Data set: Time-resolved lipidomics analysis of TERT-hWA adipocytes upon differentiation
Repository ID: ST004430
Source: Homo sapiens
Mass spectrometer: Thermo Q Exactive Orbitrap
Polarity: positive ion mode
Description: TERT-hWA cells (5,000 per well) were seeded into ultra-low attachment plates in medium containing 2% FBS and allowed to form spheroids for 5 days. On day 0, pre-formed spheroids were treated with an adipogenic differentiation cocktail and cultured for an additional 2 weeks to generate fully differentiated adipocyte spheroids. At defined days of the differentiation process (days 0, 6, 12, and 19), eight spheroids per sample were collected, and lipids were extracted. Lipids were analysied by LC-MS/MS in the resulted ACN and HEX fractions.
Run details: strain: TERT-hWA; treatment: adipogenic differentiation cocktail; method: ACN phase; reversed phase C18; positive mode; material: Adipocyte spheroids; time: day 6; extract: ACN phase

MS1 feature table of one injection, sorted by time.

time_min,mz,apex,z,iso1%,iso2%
14.83,293.2102,4.7e4,-,-,-
14.83,448.3508,3.8e4,-,-,-
14.83,360.3112,3.7e4,-,-,-
14.83,328.2485,3.7e4,-,-,-
14.88,252.1811,3.7e4,-,-,-
14.92,765.5789,4.3e4,-,-,-
14.96,801.3066,8.8e4,-,-,-
15.01,800.3060,8.9e4,-,-,-
15.01,420.2601,4.5e4,-,-,-
15.01,672.5264,4.3e4,-,-,-
15.05,264.9286,1.0e5,-,-,-
15.05,378.9007,9.7e4,-,-,-
15.05,645.5437,8.3e4,-,-,-
15.05,400.8280,5.2e4,-,-,-
15.05,495.8343,5.1e4,-,-,-
15.05,468.8907,5.0e4,-,-,-
15.05,536.8036,4.9e4,-,-,-
15.05,631.5546,4.9e4,-,-,-
15.05,402.8249,4.8e4,-,-,-
15.05,273.1389,4.2e4,-,-,-
15.05,278.1316,4.0e4,-,-,-
15.10,694.7194,8.7e4,-,-,-
15.10,305.2522,5.1e4,-,-,-
15.14,420.9686,4.5e4,-,-,-
15.14,470.8126,4.3e4,-,-,-
15.14,327.3819,4.2e4,-,-,-
15.14,703.8672,3.6e4,-,-,-
15.19,619.5280,8.8e4,-,-,-
15.19,606.7876,3.9e4,-,-,-
15.28,283.1755,4.2e4,-,-,-
15.28,344.0350,3.6e4,-,-,-
15.37,820.7789,5.5e4,-,-,-
15.37,302.2330,3.6e4,-,-,-
15.37,326.2543,3.5e4,-,-,-
15.41,383.1689,4.2e4,-,-,-
15.41,330.2640,3.8e4,-,-,-
15.41,379.2530,3.7e4,-,-,-
15.41,582.8634,3.7e4,-,-,-
15.41,316.2485,3.5e4,-,-,-
15.41,353.1573,3.5e4,-,-,-
